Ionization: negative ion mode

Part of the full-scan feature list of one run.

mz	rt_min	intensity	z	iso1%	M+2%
217.862	0.60	9.1e0	-	-	-
206.974	0.65	2.8e1	-	-	-
162.987	0.66	2.7e1	-	-	-
118.997	0.67	2.0e1	-	-	-
162.893	0.67	8.1e0	-	-	-
728.883	0.71	8.5e1	1	75	-
244.961	0.71	6.1e1	-	-	-
543.865	0.71	4.0e1	-	-	-
779.786	0.71	3.3e1	-	-	-
118.970	0.71	2.9e1	-	-	-
175.965	0.71	2.7e1	-	-	-
422.885	0.71	2.2e1	-	-	-
750.825	0.71	2.2e1	-	-	-
789.775	0.71	1.8e1	-	-	-
747.852	0.72	8.9e1	1	73	-
876.821	0.72	8.2e1	-	-	-
859.841	0.72	7.4e1	-	-	-
858.842	0.72	7.0e1	-	-	-
116.990	0.72	7.0e1	-	-	-
731.877	0.72	6.4e1	-	-	-
989.807	0.72	5.9e1	-	-	-
862.837	0.72	5.2e1	-	-	-
844.859	0.72	5.1e1	-	-	-
878.808	0.72	4.6e1	-	-	-
991.807	0.72	4.2e1	-	-	-
619.878	0.72	3.9e1	-	-	-
847.830	0.72	2.8e1	-	-	-
1020.755	0.72	2.7e1	-	-	-
688.806	0.72	2.3e1	-	-	-
794.787	0.72	1.9e1	-	-	-
115.993	0.73	7.9e1	-	-	-
146.964	0.73	7.1e1	-	-	-
875.819	0.73	6.2e1	-	-	-
890.792	0.73	5.9e1	-	-	-
764.830	0.73	5.0e1	-	-	-
906.771	0.73	3.6e1	-	-	-
1073.819	0.73	1.8e1	-	-	-
102.987	0.74	4.2e1	-	-	-
246.960	0.74	2.2e1	-	-	-
434.877	0.74	4.4e1	-	-	-
228.976	0.74	3.3e1	-	-	-
214.927	0.78	8.8e1	-	-	-
592.917	0.79	8.5e1	-	-	-
760.842	0.79	8.6e1	-	-	-
508.956	0.79	7.8e1	-	-	-
153.002	0.85	3.8e1	-	-	-
102.058	0.87	6.3e1	-	-	-
147.053	0.87	2.3e1	-	-	-
165.043	0.88	8.9e1	-	-	-
107.997	0.88	6.3e1	-	-	-
154.003	0.88	2.5e1	-	-	-
368.834	0.89	7.2e1	-	-	-
355.090	0.89	3.1e1	-	-	-
542.707	0.90	2.8e1	-	-	-
135.031	0.91	5.2e1	-	-	-
466.799	0.91	2.1e1	-	-	-
360.727	0.91	5.3e1	-	-	-
362.725	0.91	4.0e1	-	-	-
549.057	0.92	5.3e1	-	-	-
535.048	0.94	6.5e1	-	-	-
261.078	0.94	6.3e1	-	-	-
194.940	0.94	5.9e1	-	-	-
649.184	0.94	5.4e1	-	-	-
113.032	0.95	8.8e1	-	-	-
568.166	0.95	8.8e1	-	-	-
835.129	0.95	7.0e1	-	-	-
166.980	0.95	5.4e1	-	-	-
640.104	0.95	5.3e1	-	-	-
763.196	0.95	4.1e1	-	-	-
306.086	0.96	9.0e1	-	-	-
146.047	0.96	7.4e1	-	-	-
1079.209	0.96	6.9e1	-	-	-
259.025	0.96	6.8e1	-	-	-
101.028	0.96	5.7e1	-	-	-
557.951	0.97	5.8e1	-	-	-
922.099	0.97	4.9e1	-	-	-
492.999	0.98	5.1e1	-	-	-
1053.048	0.98	4.4e1	-	-	-
549.061	0.98	3.9e1	-	-	-
477.033	0.99	7.3e1	-	-	-
333.067	0.99	3.8e1	-	-	-
194.933	1.00	4.6e1	-	-	-
368.818	1.01	7.3e1	-	-	-
748.890	1.01	5.6e1	-	-	-
700.975	1.01	4.7e1	-	-	-
791.978	1.01	2.6e1	-	-	-
113.028	1.01	2.0e1	-	-	-
603.011	1.02	7.9e1	-	-	-
696.919	1.02	2.1e1	-	-	-
738.929	1.02	3.8e1	-	-	-
384.794	1.02	3.0e1	-	-	-
504.751	1.02	2.7e1	-	-	-
343.115	1.02	2.4e1	-	-	-
739.952	1.03	1.9e1	-	-	-
491.996	1.04	7.6e1	-	-	-
628.930	1.04	3.4e1	-	-	-
379.085	1.04	2.9e1	-	-	-
346.828	1.04	1.6e1	-	-	-
119.037	1.04	1.3e1	-	-	-
566.051	1.05	9.1e1	-	-	-
326.919	1.05	2.5e1	-	-	-
308.926	1.06	1.2e1	-	-	-
342.119	1.07	8.1e1	-	-	-
248.855	1.07	2.3e1	-	-	-
173.013	1.07	4.6e1	-	-	-
322.871	1.08	2.5e1	-	-	-
618.964	1.08	2.0e1	-	-	-
116.931	1.08	1.7e1	-	-	-
135.035	1.08	1.3e1	-	-	-
654.048	1.08	1.1e1	-	-	-
569.047	1.08	1.0e1	-	-	-
137.012	1.09	4.2e1	-	-	-
179.057	1.09	3.8e1	-	-	-
421.741	1.09	1.2e1	-	-	-
134.869	1.09	1.0e1	-	-	-
143.002	1.10	7.7e1	-	-	-
112.993	1.10	2.6e1	-	-	-
183.018	1.10	1.4e1	-	-	-
452.060	1.10	1.2e1	-	-	-
168.897	1.11	1.1e1	-	-	-
112.990	1.12	2.6e1	-	-	-
401.955	1.13	3.1e1	-	-	-
111.008	1.13	1.4e1	-	-	-
621.023	1.13	9.1e0	-	-	-
337.084	1.15	2.7e1	-	-	-
134.873	1.15	1.2e1	-	-	-
349.005	1.15	1.0e1	-	-	-
437.044	1.16	2.4e1	-	-	-
116.011	1.16	2.2e1	-	-	-
324.914	1.16	1.6e1	-	-	-
655.065	1.16	1.4e1	-	-	-
117.019	1.16	9.7e0	-	-	-
390.041	1.17	3.6e1	-	-	-
145.018	1.17	1.3e1	-	-	-
111.011	1.17	1.2e1	-	-	-
400.948	1.18	1.9e1	-	-	-
114.952	1.18	8.5e0	-	-	-
146.052	1.18	1.4e1	-	-	-
296.914	1.18	9.6e0	-	-	-
568.058	1.18	9.2e0	-	-	-
437.051	1.19	2.1e1	-	-	-
116.932	1.19	1.6e1	-	-	-
523.954	1.19	1.2e1	-	-	-
162.894	1.19	9.1e0	-	-	-
442.005	1.20	4.5e1	-	-	-
781.233	1.20	1.6e1	-	-	-
183.016	1.20	1.6e1	-	-	-
312.952	1.20	1.1e1	-	-	-
399.943	1.21	4.2e1	-	-	-
273.096	1.21	1.2e1	-	-	-
537.899	1.21	1.0e1	-	-	-
403.975	1.22	7.6e1	-	-	-
176.033	1.22	5.5e1	-	-	-
389.031	1.22	5.5e1	-	-	-
457.964	1.22	3.2e1	-	-	-
129.023	1.22	1.8e1	-	-	-
401.960	1.23	8.4e1	-	-	-
358.994	1.23	6.8e1	-	-	-
391.015	1.23	2.3e1	-	-	-
342.940	1.23	1.3e1	-	-	-
404.059	1.23	1.2e1	-	-	-
643.174	1.23	5.5e1	-	-	-
325.913	1.23	3.8e1	-	-	-
364.872	1.23	2.3e1	-	-	-
479.956	1.23	2.2e1	-	-	-
308.076	1.23	1.6e1	-	-	-
168.894	1.25	8.5e0	-	-	-
341.118	1.26	8.9e1	-	-	-
452.042	1.26	4.3e1	-	-	-
362.002	1.26	1.8e1	-	-	-
495.927	1.27	2.0e1	-	-	-
494.930	1.27	1.1e1	-	-	-
179.050	1.28	2.5e1	-	-	-
116.074	1.29	1.0e1	-	-	-
248.851	1.29	1.2e1	-	-	-
163.065	1.30	4.1e1	-	-	-
119.039	1.30	1.1e1	-	-	-
643.186	1.31	6.3e1	-	-	-
503.163	1.31	4.1e1	-	-	-
566.053	1.31	2.0e1	-	-	-
593.879	1.31	1.3e1	-	-	-
101.026	1.31	1.3e1	-	-	-
177.035	1.32	1.0e1	-	-	-
361.009	1.33	4.0e1	-	-	-
668.096	1.33	2.1e1	-	-	-
479.957	1.33	2.1e1	-	-	-
602.983	1.34	1.8e1	-	-	-
391.053	1.34	2.7e1	-	-	-
338.082	1.35	6.7e1	-	-	-
456.949	1.35	2.8e1	-	-	-
341.115	1.36	5.6e1	-	-	-
167.024	1.36	3.5e1	-	-	-
437.044	1.36	2.6e1	-	-	-
592.883	1.38	1.6e1	-	-	-
494.939	1.39	2.7e1	-	-	-
354.064	1.39	2.5e1	-	-	-
112.995	1.39	1.1e1	-	-	-
457.966	1.40	5.6e1	-	-	-
743.016	1.40	2.1e1	-	-	-
760.013	1.40	1.2e1	-	-	-
